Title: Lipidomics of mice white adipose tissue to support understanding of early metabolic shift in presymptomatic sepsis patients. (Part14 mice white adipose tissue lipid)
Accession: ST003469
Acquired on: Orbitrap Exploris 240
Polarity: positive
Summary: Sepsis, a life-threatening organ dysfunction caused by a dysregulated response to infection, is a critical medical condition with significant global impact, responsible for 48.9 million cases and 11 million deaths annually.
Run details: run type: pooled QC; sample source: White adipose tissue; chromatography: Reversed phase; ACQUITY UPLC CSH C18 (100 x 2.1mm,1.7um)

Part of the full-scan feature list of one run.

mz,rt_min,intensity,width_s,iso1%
1194.221,13.42,1.9e7,21,-
1072.235,13.42,1.2e7,6,96
744.206,13.44,2.2e7,3,73
924.270,13.45,3.3e7,3,88
991.185,13.50,9.1e6,5,65
984.237,13.51,2.2e8,4,95
786.308,13.51,7.4e7,3,68
1040.298,13.51,5.4e7,4,90
1012.267,13.51,2.4e7,5,94
1026.284,13.51,1.5e7,5,93
967.213,13.51,1.1e7,4,92
990.191,13.51,8.6e6,5,-
704.583,13.54,1.9e7,3,56
862.287,13.54,1.1e7,3,82
924.270,13.55,1.8e8,3,87
952.301,13.55,1.4e7,3,78
817.193,13.55,1.2e7,3,75
980.333,13.55,1.0e7,3,91
1250.283,13.55,9.3e6,21,118
966.317,13.59,1.4e9,3,90
1022.380,13.59,3.5e7,3,96
994.348,13.59,2.0e7,3,73
1039.321,13.59,1.4e7,3,-
1038.320,13.59,1.3e7,3,-
1008.361,13.59,9.5e6,3,97
889.234,13.59,8.5e6,3,73
983.258,13.60,5.8e7,3,-
982.258,13.60,5.7e7,4,-
892.297,13.61,1.2e7,4,78
355.070,13.62,1.1e7,5,36
1111.289,13.62,1.1e7,4,105
359.029,13.62,1.1e7,6,32
299.062,13.62,9.6e6,5,-
1146.327,13.63,2.7e9,4,110
1202.389,13.63,1.2e8,4,106
202.078,13.63,5.4e7,5,11
1147.158,13.63,2.0e7,4,103
1148.191,13.63,2.0e7,4,59
1147.495,13.63,1.9e7,4,111
1188.368,13.63,1.8e7,4,102
1167.256,13.63,1.6e7,4,115
1147.196,13.63,1.5e7,4,-
1147.461,13.63,1.2e7,3,79
1114.287,13.63,1.2e7,3,38
203.086,13.63,8.6e6,5,-
813.684,13.65,5.1e7,5,45
1174.357,13.65,4.4e7,4,95
1252.283,13.65,1.1e7,8,-
924.270,13.66,4.5e7,5,87
790.632,13.66,1.1e7,4,38
758.222,13.67,8.9e7,3,69
1134.255,13.67,4.9e7,5,108
787.669,13.67,4.0e7,4,50
1191.314,13.67,3.0e7,5,107
1190.311,13.67,2.5e7,4,-
1138.252,13.67,2.0e7,5,44
814.284,13.67,8.7e6,3,82
591.496,13.69,1.2e7,3,36
1162.282,13.69,9.2e6,3,93
684.239,13.70,1.3e7,3,-
1132.274,13.70,1.2e7,3,110
685.240,13.70,9.1e6,3,-
742.281,13.71,3.4e7,3,71
1386.193,13.72,2.1e7,5,133
730.598,13.72,1.5e7,4,47
1442.256,13.72,1.2e7,5,137
612.556,13.74,5.9e7,4,41
617.512,13.74,2.9e7,4,44
1212.034,13.74,1.3e7,3,77
633.486,13.74,8.8e6,4,43
1352.206,13.75,2.8e7,3,122
1296.144,13.75,2.6e7,3,124
922.291,13.76,2.1e8,3,87
980.333,13.77,1.2e7,4,88
952.301,13.78,9.8e6,6,85
925.272,13.79,1.5e8,3,84
889.233,13.79,1.0e7,4,81
638.572,13.80,1.1e8,4,46
643.527,13.80,3.2e7,4,40
1264.065,13.80,8.8e6,3,73
659.501,13.80,8.8e6,5,44
1059.256,13.82,1.5e7,5,96
1058.256,13.82,1.4e7,6,-
1086.160,13.85,1.4e7,3,99
1236.178,13.86,8.6e7,4,115
1176.210,13.86,8.0e7,5,117
1074.288,13.86,4.0e7,3,103
1292.240,13.86,3.9e7,5,122
1232.273,13.86,3.3e7,5,112
1264.205,13.86,1.0e7,5,104
1445.383,13.88,1.2e7,3,111
1026.193,13.89,1.1e8,3,97
664.588,13.89,2.1e7,3,47
1082.255,13.90,8.3e6,3,101
1220.346,13.95,2.1e9,4,117
1276.408,13.95,1.1e8,4,123
1248.374,13.95,2.5e7,4,112
1221.162,13.95,1.7e7,4,99
1222.531,13.95,1.5e7,3,-
1241.274,13.95,1.5e7,4,-
1222.198,13.95,1.4e7,3,-
1221.199,13.95,1.3e7,3,117
1222.489,13.95,1.0e7,3,-
359.028,13.95,9.6e6,5,-
202.078,13.96,3.5e7,6,12
1242.275,13.96,2.0e7,3,102
1262.385,13.96,1.4e7,5,122
1117.243,13.96,1.0e7,4,84
1136.253,13.97,2.4e7,5,63
801.685,13.98,1.6e7,4,62
1190.314,13.98,1.5e7,5,105
1040.336,13.99,1.0e9,3,100
1237.178,13.99,2.7e7,3,111
1292.239,13.99,2.0e7,3,114
1236.176,13.99,2.0e7,3,-
1383.290,13.99,1.5e7,4,-
1096.399,14.00,3.4e7,3,101
1068.367,14.00,1.2e7,3,91
1385.288,14.00,1.2e7,6,-
818.226,14.00,1.1e7,3,70
1444.256,14.00,1.0e7,5,75
1056.277,14.01,4.1e7,4,89
1389.192,14.01,1.5e7,6,-
1114.344,14.01,1.1e7,4,-
1112.339,14.01,8.7e6,3,107
860.327,14.02,5.9e7,3,80
737.546,14.03,1.0e7,35,-
1176.210,14.04,2.1e8,4,114
1232.273,14.04,5.4e7,4,117
1204.239,14.04,1.1e7,5,105
1218.256,14.04,8.8e6,4,118
1074.288,14.05,4.4e7,5,102
1130.350,14.05,1.9e7,5,105
1144.272,14.12,8.8e6,3,95
1116.243,14.13,1.6e8,3,107
732.614,14.13,4.7e7,4,54
1172.306,14.13,3.3e7,3,108
1326.228,14.13,2.6e7,15,131
737.571,14.13,9.2e6,3,53
788.676,14.13,8.7e6,4,58
996.310,14.14,1.2e8,3,99
1208.295,14.14,2.1e7,3,68
736.543,14.14,2.0e7,35,-
1206.298,14.14,1.6e7,3,108
1384.290,14.14,1.5e7,10,-
1382.290,14.14,1.0e7,29,-
664.624,14.15,1.7e7,4,41
1176.210,14.17,1.1e8,3,112
1233.274,14.17,4.5e7,4,101
1232.273,14.17,3.6e7,4,-
1225.302,14.17,1.2e7,4,101
1224.302,14.17,9.8e6,3,-
832.241,14.18,4.7e7,3,81
1266.260,14.18,2.2e7,8,122
966.227,14.19,4.3e7,3,83
817.301,14.19,1.4e7,3,75
816.300,14.21,1.6e7,4,-
1294.566,14.22,9.7e6,4,112
1294.365,14.23,1.5e9,4,121
1350.427,14.23,1.0e8,4,128
202.078,14.23,2.7e7,5,16
1317.294,14.23,1.7e7,3,69
1296.162,14.23,1.4e7,4,77
1336.405,14.23,1.3e7,5,115
1296.202,14.23,1.1e7,4,69
1315.293,14.23,1.1e7,4,111
1294.164,14.23,1.1e7,4,99
1322.398,14.24,1.9e7,4,122
815.700,14.26,2.3e7,5,57
619.527,14.28,1.6e7,3,46
614.572,14.28,1.4e7,3,38
1056.276,14.30,3.8e7,5,96
1114.355,14.32,8.4e8,4,106
1170.417,14.32,4.9e7,3,103
1142.384,14.32,1.3e7,4,96
1130.295,14.35,2.1e7,4,111
1188.365,14.35,9.3e6,5,-
648.629,14.40,8.5e6,4,49
892.244,14.41,9.1e6,3,74
934.345,14.43,6.2e7,3,87
1266.261,14.43,2.6e7,23,121
1207.294,14.43,1.8e7,4,102
1206.293,14.43,1.5e7,8,-
1056.276,14.46,1.6e7,6,102
1368.384,14.47,9.4e8,4,130
1424.446,14.47,8.3e7,5,133
1070.328,14.47,3.9e7,4,101
1396.411,14.47,1.5e7,5,127
1410.423,14.47,9.1e6,5,138
1369.165,14.47,8.8e6,5,107
202.078,14.48,1.3e7,4,11
1322.323,14.55,1.2e7,12,115
906.259,14.57,2.8e7,4,-
907.260,14.57,2.7e7,4,83
1325.322,14.58,1.2e7,12,-
1188.374,14.61,5.5e8,3,114
1244.436,14.61,4.0e7,4,116
202.078,14.61,1.5e7,4,9
890.319,14.61,1.3e7,4,90
1216.403,14.61,1.1e7,3,106
1206.302,14.64,2.3e7,5,87
1204.314,14.64,1.2e7,3,106
1262.367,14.64,9.3e6,4,97
1498.465,14.68,9.4e6,5,121
1442.403,14.69,5.4e8,4,139
1470.430,14.70,1.1e7,4,139
1144.347,14.76,3.6e7,4,108
1008.364,14.77,4.1e7,3,91
647.559,14.80,9.0e6,4,43
1458.232,14.81,9.2e6,11,136
1206.292,14.84,1.2e7,5,112
1262.393,14.86,3.6e8,3,120
202.078,14.86,1.0e7,4,7
1322.324,14.86,9.3e6,6,-
1318.455,14.87,3.3e7,3,117
980.278,14.90,1.4e7,5,93
964.338,14.94,9.2e6,3,90
699.596,14.96,1.9e7,7,47
772.685,14.96,1.8e7,12,50
1308.217,14.96,1.8e7,5,125
721.578,14.96,9.6e6,8,49
1218.366,15.01,2.1e7,4,111
1082.383,15.06,2.9e7,4,101
1336.412,15.10,2.1e8,3,126
1392.474,15.10,2.2e7,4,127
1054.297,15.18,1.2e7,3,101
1292.385,15.23,1.0e7,3,124
1410.431,15.31,1.4e8,3,133
1466.493,15.31,2.0e7,3,135
1156.402,15.32,2.2e7,4,110
878.256,15.44,8.9e6,4,160
1484.450,15.49,6.5e7,4,141
1230.420,15.54,1.4e7,3,115
915.266,15.60,1.7e7,3,178
952.276,15.74,2.2e7,3,176
1304.440,15.75,9.7e6,3,124
870.755,15.87,8.3e6,6,61
989.785,15.89,3.1e7,3,143
989.285,15.89,1.5e7,4,-
896.770,15.91,1.8e7,4,61
1026.294,16.01,1.2e7,3,195
1063.804,16.15,1.7e7,4,146
1063.303,16.15,8.3e6,4,-
872.770,16.18,2.2e7,5,59
898.786,16.19,2.5e7,4,63
903.741,16.19,8.9e6,4,64
1100.813,16.27,1.3e7,3,153
874.786,16.45,1.5e7,4,60
900.802,16.45,1.2e7,4,65
